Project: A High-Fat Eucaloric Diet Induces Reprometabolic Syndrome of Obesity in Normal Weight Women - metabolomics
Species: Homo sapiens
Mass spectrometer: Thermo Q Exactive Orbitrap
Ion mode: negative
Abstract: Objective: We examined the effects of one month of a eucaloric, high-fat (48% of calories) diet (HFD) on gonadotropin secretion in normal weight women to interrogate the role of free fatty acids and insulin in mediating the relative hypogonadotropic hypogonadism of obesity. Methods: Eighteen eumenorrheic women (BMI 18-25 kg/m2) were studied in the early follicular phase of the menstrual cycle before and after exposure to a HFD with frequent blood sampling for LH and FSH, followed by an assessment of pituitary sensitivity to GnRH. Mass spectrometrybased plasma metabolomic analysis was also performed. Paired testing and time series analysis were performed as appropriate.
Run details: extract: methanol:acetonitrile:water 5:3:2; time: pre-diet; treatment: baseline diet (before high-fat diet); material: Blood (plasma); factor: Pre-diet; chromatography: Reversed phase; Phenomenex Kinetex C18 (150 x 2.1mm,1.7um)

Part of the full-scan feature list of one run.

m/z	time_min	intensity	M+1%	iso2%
197.066	3.54	7.1e4	-	-
281.127	3.56	1.7e5	-	-
83.026	3.56	8.5e4	-	-
238.110	3.56	7.6e4	-	-
330.122	3.56	7.4e4	-	-
200.077	3.56	9.4e4	-	-
190.109	3.56	9.3e4	-	-
137.071	3.56	8.8e4	-	-
207.088	3.56	8.5e4	-	-
140.939	3.57	1.1e5	-	-
177.041	3.57	2.4e5	-	-
158.059	3.57	7.4e4	-	-
119.024	3.58	4.0e5	-	-
197.057	3.58	3.9e5	-	-
200.057	3.58	3.8e5	-	-
123.019	3.58	3.7e5	-	-
156.031	3.58	3.5e5	-	-
144.019	3.58	3.4e5	-	-
185.057	3.58	3.0e5	-	-
158.035	3.58	2.9e5	-	-
175.025	3.58	2.6e5	-	-
215.068	3.58	2.3e5	-	-
209.058	3.58	2.2e5	-	-
171.030	3.58	2.1e5	-	-
198.042	3.58	2.1e5	-	-
227.069	3.58	2.1e5	-	-
168.031	3.58	2.0e5	-	-
114.008	3.58	1.8e5	-	-
189.041	3.58	1.7e5	-	-
183.042	3.58	1.7e5	-	-
140.024	3.58	1.6e5	-	-
128.024	3.58	1.5e5	-	-
167.035	3.58	1.4e5	-	-
129.019	3.58	1.4e5	-	-
129.032	3.58	1.3e5	-	-
171.042	3.58	1.2e5	-	-
160.014	3.58	1.0e5	-	-
159.041	3.58	9.9e4	-	-
112.014	3.58	1.2e5	-	-
295.143	3.58	1.1e5	-	-
225.053	3.58	1.0e5	-	-
152.009	3.58	9.6e4	-	-
83.026	3.58	9.5e4	-	-
417.341	3.58	8.1e4	-	-
153.030	3.58	7.9e4	-	-
151.070	3.58	7.4e4	-	-
96.044	3.58	7.0e4	-	-
185.046	3.59	1.8e5	-	-
139.014	3.59	1.0e5	-	-
221.121	3.59	9.2e4	-	-
285.083	3.59	8.5e4	-	-
166.025	3.59	8.1e4	-	-
71.012	3.59	7.9e4	-	-
248.080	3.59	7.4e4	-	-
80.000	3.59	3.2e5	-	-
165.041	3.59	3.1e5	-	-
172.026	3.59	3.0e5	-	-
167.020	3.59	2.9e5	-	-
109.003	3.59	2.9e5	-	-
121.014	3.59	2.9e5	-	-
107.011	3.59	2.7e5	-	-
190.036	3.59	2.5e5	-	-
213.053	3.59	2.4e5	-	-
135.019	3.59	2.4e5	-	-
144.030	3.59	2.3e5	-	-
160.025	3.59	2.3e5	-	-
149.009	3.59	2.0e5	-	-
159.999	3.59	2.0e5	-	-
148.025	3.59	1.9e5	-	-
123.038	3.59	1.8e5	-	-
126.030	3.59	1.7e5	-	-
161.010	3.59	1.7e5	-	-
140.009	3.59	1.6e5	-	-
201.052	3.59	1.5e5	-	-
98.011	3.59	1.4e5	-	-
105.019	3.59	1.3e5	-	-
96.019	3.59	1.2e5	-	-
195.042	3.59	1.1e5	-	-
139.025	3.59	9.4e4	-	-
92.013	3.59	7.9e4	-	-
83.000	3.59	7.8e4	-	-
160.087	3.60	6.3e4	-	-
259.095	3.61	8.2e4	-	-
212.057	3.62	2.0e5	-	-
116.962	3.62	8.1e4	-	-
183.031	3.62	6.9e4	-	-
189.097	3.62	6.1e4	-	-
103.016	3.63	1.3e5	-	-
176.065	3.63	9.5e4	-	-
167.056	3.63	7.3e4	-	-
217.120	3.63	6.4e4	-	-
266.080	3.63	6.3e4	-	-
151.025	3.63	2.8e5	-	-
133.998	3.63	2.1e5	-	-
148.014	3.63	1.8e5	-	-
179.020	3.63	1.2e5	-	-
181.036	3.63	1.0e5	-	-
216.052	3.64	1.2e5	-	-
209.083	3.64	6.8e4	-	-
248.069	3.64	6.8e4	-	-
132.030	3.64	1.7e5	-	-
79.016	3.64	1.0e5	-	-
121.022	3.64	9.2e4	-	-
240.064	3.64	6.4e4	-	-
102.008	3.65	2.9e5	-	-
144.043	3.65	2.5e5	-	-
130.027	3.65	2.0e5	-	-
202.037	3.65	1.8e5	-	-
162.030	3.65	1.7e5	-	-
142.015	3.65	1.7e5	-	-
184.026	3.65	1.6e5	-	-
109.998	3.65	1.4e5	-	-
82.016	3.65	1.3e5	-	-
157.015	3.65	1.2e5	-	-
141.029	3.65	1.2e5	-	-
154.025	3.65	1.1e5	-	-
199.037	3.65	1.1e5	-	-
146.022	3.65	1.0e5	-	-
128.009	3.65	9.3e4	-	-
207.042	3.65	5.9e4	-	-
116.923	3.65	3.7e5	-	-
277.096	3.65	2.0e5	-	-
121.998	3.65	2.0e5	-	-
239.069	3.65	1.7e5	-	-
211.081	3.65	1.0e5	-	-
147.038	3.65	1.0e5	-	-
330.122	3.65	9.9e4	-	-
147.055	3.65	9.3e4	-	-
219.088	3.65	8.8e4	-	-
153.030	3.65	8.5e4	-	-
221.121	3.65	7.5e4	-	-
108.032	3.66	2.3e5	-	-
135.038	3.66	1.3e5	-	-
99.990	3.66	9.8e4	-	-
185.070	3.66	8.6e4	-	-
245.116	3.66	8.5e4	-	-
162.041	3.66	2.8e5	-	-
137.009	3.66	8.3e4	-	-
189.052	3.66	7.5e4	-	-
100.022	3.66	7.3e4	-	-
289.096	3.66	6.7e4	-	-
125.017	3.66	6.5e4	-	-
182.950	3.67	1.9e5	-	-
204.052	3.67	1.6e5	-	-
200.069	3.67	8.8e4	-	-
83.000	3.67	8.2e4	-	-
109.014	3.68	1.0e5	-	-
116.940	3.68	7.7e4	-	-
116.914	3.68	7.6e4	-	-
162.049	3.68	7.1e4	-	-
144.039	3.68	6.8e4	-	-
195.042	3.69	1.1e5	-	-
197.066	3.69	6.9e4	-	-
152.009	3.69	6.3e4	-	-
246.100	3.69	9.2e4	-	-
159.942	3.69	9.0e4	-	-
238.093	3.69	9.0e4	-	-
213.097	3.69	8.5e4	-	-
176.065	3.69	7.7e4	-	-
124.998	3.70	1.3e5	-	-
140.939	3.70	1.3e5	-	-
107.046	3.70	8.1e4	-	-
150.049	3.70	6.7e4	-	-
244.095	3.70	5.9e4	-	-
116.893	3.70	1.1e5	-	-
262.988	3.70	8.3e4	-	-
194.047	3.71	7.0e4	-	-
132.922	3.71	1.8e5	-	-
153.030	3.71	7.7e4	-	-
156.944	3.72	1.9e5	-	-
611.384	3.72	9.8e4	-	-
114.948	3.72	9.8e4	-	-
205.966	3.72	1.7e5	-	-
201.957	3.72	1.2e5	-	-
296.127	3.72	1.1e5	-	-
174.933	3.72	9.5e4	-	-
215.093	3.72	8.2e4	-	-
100.925	3.72	6.8e4	-	-
162.054	3.72	6.1e4	-	-
163.098	3.73	9.1e4	-	-
92.013	3.73	7.9e4	-	-
277.004	3.73	7.6e4	-	-
149.035	3.73	7.1e4	-	-
207.088	3.73	7.0e4	-	-
701.595	3.73	6.8e4	-	-
66.016	3.74	8.0e4	-	-
158.059	3.74	6.5e4	-	-
162.086	3.74	8.2e4	-	-
111.038	3.74	7.5e4	-	-
271.095	3.74	6.1e4	-	-
152.082	3.75	9.5e4	-	-
256.236	3.75	1.0e5	-	-
346.993	3.76	3.8e5	-	-
789.528	3.76	3.6e5	-	-
288.073	3.76	2.6e5	-	-
595.495	3.76	2.0e5	61	-
194.049	3.76	2.0e5	-	-
885.550	3.76	1.9e5	-	-
890.465	3.76	1.9e5	49	-
87.839	3.76	1.4e5	-	-
